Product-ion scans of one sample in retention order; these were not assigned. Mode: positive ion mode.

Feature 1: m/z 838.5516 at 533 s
Product m/z: 838.5506; 725.4565; 449.2870; 667.4152; 737.7671; 836.5752; 608.2344; 784.5078; 835.5361; 301.0497; 419.2284; 767.4636; 99.0772; 709.4158; 135.0845; 151.0793; 188.1096; 609.3738; 567.1470; 781.1466; 831.2126; 117.0870; 158.0885; 175.0998; 593.8523; 797.4957; 807.8177; 747.4696
int: 10000; 307; 256; 228; 199; 195; 190; 182; 180; 173; 173; 169; 166; 166; 164; 162; 162; 162; 160; 160; 160; 155; 155; 155; 155; 155; 155; 153

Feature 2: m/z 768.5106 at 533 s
Product m/z: 766.0034; 766.8173; 433.2360; 375.1955; 723.4426; 766.4830; 117.0890; 765.5016; 665.3979; 607.3555; 712.4583; 549.3149; 103.0370; 357.1726; 175.1280; 491.2755; 161.0782; 435.2531; 447.2891; 699.4775; 197.1144; 707.7911; 720.7824; 144.0763; 219.1235; 724.4362; 313.1960; 708.1284
int: 10000; 9937; 7718; 6286; 5601; 5538; 5044; 4573; 4062; 3784; 3548; 3271; 3099; 3078; 3036; 2992; 2971; 2949; 2907; 2907; 2864; 2822; 2779; 2735; 2735; 2650; 2544; 2544

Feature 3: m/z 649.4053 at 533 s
Product m/z: 649.4042; 590.0512; 590.3911; 447.2873; 117.0904; 645.7363; 89.0590; 133.0808; 505.3276; 611.3970; 144.0731; 630.0647; 590.7274; 647.3938; 484.7831; 630.3982; 417.2444; 175.1324; 459.2954; 513.7971; 369.2008; 322.2081; 621.4193; 426.2353; 433.2719; 108.0877; 115.0730; 389.2399
int: 10000; 2463; 1688; 1246; 1156; 1100; 1038; 1024; 1010; 1003; 983; 948; 920; 893; 886; 879; 844; 761; 754; 740; 734; 720; 720; 685; 685; 643; 643; 623

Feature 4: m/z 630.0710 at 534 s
Product m/z: 630.0748; 331.0987; 627.7145; 628.0464; 117.0900; 627.3831; 605.7017; 177.1125; 447.2895; 371.2260; 628.3809; 103.0381; 448.7588; 89.0582; 389.2477; 429.2717; 505.3286; 389.2138; 331.2045; 115.0743; 407.1875; 506.3261; 419.2564; 447.7574; 592.3478; 393.2122; 437.2191; 347.2026
int: 10000; 991; 740; 709; 636; 573; 557; 535; 503; 500; 487; 456; 430; 427; 424; 421; 399; 389; 386; 377; 374; 351; 348; 329; 329; 326; 326; 323

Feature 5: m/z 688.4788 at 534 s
Product m/z: 447.2868; 389.2462; 505.3311; 679.4480; 563.3705; 117.0897; 331.2042; 313.1930; 390.2488; 621.4122; 564.3770; 448.2919; 157.1201; 371.2366; 506.3354; 175.1307; 619.4013; 99.0894; 507.2686; 186.1221; 644.7454; 684.7684; 446.2681; 108.0870; 133.0857; 103.0403; 233.1777; 255.1569
int: 10000; 9180; 5649; 5220; 4548; 4524; 3643; 3618; 3459; 3240; 3105; 2935; 2384; 2347; 2140; 2053; 1943; 1748; 1724; 1638; 1577; 1577; 1492; 1479; 1479; 1443; 1406; 1345

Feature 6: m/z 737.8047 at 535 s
Product m/z: 737.8050; 735.4764; 735.9767; 678.7755; 700.4673; 734.1089; 151.0838; 699.9648; 700.9916; 689.4701; 678.4454; 137.1028; 133.0865; 678.1146; 699.4717; 645.0763; 177.1109; 681.4336; 535.3293; 363.1878; 734.4375; 382.2126; 374.2214; 339.1849; 735.7860; 87.0417; 175.1322; 623.3896
int: 10000; 2471; 1953; 1032; 939; 620; 612; 612; 590; 577; 569; 556; 539; 514; 510; 497; 488; 484; 475; 450; 450; 437; 433; 429; 425; 420; 420; 420

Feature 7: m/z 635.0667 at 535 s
Product m/z: 635.0674; 389.2489; 133.0834; 447.2884; 117.0879; 621.4073; 158.9629; 313.1967; 144.0789; 505.3419; 463.2801; 437.2303; 375.2338; 562.3496; 505.2955; 233.1738; 564.3676; 616.0616; 491.3064; 331.2014; 395.2547; 175.1326; 563.3719; 115.0709; 631.4350; 349.1743; 611.3493; 461.2875
int: 10000; 1902; 1481; 1481; 1466; 1144; 1053; 1053; 1046; 905; 863; 828; 821; 786; 751; 730; 716; 716; 709; 702; 702; 695; 688; 667; 660; 652; 652; 646

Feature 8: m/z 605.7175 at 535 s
Product m/z: 605.7155; 389.2450; 505.3284; 403.2328; 331.2033; 117.0906; 417.2708; 118.0894; 408.2602; 447.2857; 586.0604; 451.2511; 586.3699; 409.2547; 233.1715; 490.2895; 115.0737; 377.2099; 449.2796; 319.1335; 461.7695; 519.8143; 577.3357; 593.3707; 432.7647; 377.1731; 89.0564; 487.3136
int: 10000; 1140; 1042; 887; 708; 698; 650; 645; 616; 572; 558; 538; 519; 504; 495; 495; 475; 466; 466; 461; 456; 456; 456; 456; 451; 441; 427; 427

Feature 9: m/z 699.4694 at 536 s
Product m/z: 699.4689; 389.2451; 447.2874; 117.0887; 133.0841; 115.0743; 505.3298; 448.2845; 349.1820; 175.1290; 679.4427; 519.2956; 390.2484; 503.3145; 97.0608; 638.7676; 331.1669; 313.1917; 587.8674; 644.7433; 371.2383; 519.3252
int: 10000; 254; 183; 172; 149; 147; 135; 108; 99; 97; 91; 88; 88; 85; 84; 83; 83; 78; 77; 75; 71; 70

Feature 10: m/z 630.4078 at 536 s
Product m/z: 630.4054; 628.6399; 331.0995; 628.8988; 627.7156; 371.2348; 553.3144; 627.3830; 117.0877; 628.3917; 331.2101; 628.0530; 177.1097; 301.1356; 99.0794; 447.2895; 255.1547; 184.8851; 389.2441; 605.3882; 175.1329; 437.2252; 447.2474; 505.3274; 627.9169; 313.2066; 115.0725; 133.0830
int: 10000; 1320; 793; 753; 552; 490; 481; 472; 435; 410; 404; 404; 395; 392; 382; 376; 373; 364; 352; 352; 345; 342; 339; 339; 339; 336; 327; 324

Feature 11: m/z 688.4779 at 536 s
Product m/z: 505.3275; 447.2869; 563.3705; 117.0902; 389.2485; 448.2904; 621.4106; 390.2520; 331.2040; 679.4449; 313.1944; 487.3206; 175.1308; 564.3714; 233.1714; 177.1085; 186.1219; 506.3285; 545.3547; 429.2800; 157.1029; 644.7350; 634.0782; 622.4086; 446.2780; 533.8450; 118.0958; 157.1237
int: 10000; 9595; 7715; 7324; 5728; 5659; 5361; 3589; 3521; 3467; 3267; 3010; 2998; 2917; 2554; 2312; 2285; 2178; 2151; 2003; 1949; 1936; 1854; 1707; 1653; 1626; 1599; 1599

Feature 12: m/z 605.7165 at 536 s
Product m/z: 605.7159; 507.3226; 133.0839; 551.2855; 389.2448; 157.1190; 452.2816; 261.1259; 405.2442; 491.3020; 477.2737; 331.1921; 324.1786; 593.3767; 477.3033; 377.2236; 586.0417; 117.0900; 521.3313; 347.1943; 432.7450; 577.3419; 545.3619; 535.3480; 388.2365; 519.3142; 191.1249; 396.2386
int: 10000; 1016; 991; 991; 930; 924; 887; 875; 857; 784; 765; 753; 734; 710; 686; 655; 649; 643; 643; 630; 630; 624; 618; 600; 581; 581; 569; 563

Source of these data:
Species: Mus musculus
MS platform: maXis
This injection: material: feces; time: day after treatment: d17; method: C18 reverse phase, positive ESI LC-MS/MS; treatment stage: Post-treatment; treatment: drinking water only (control)
Tags: Metabolomics
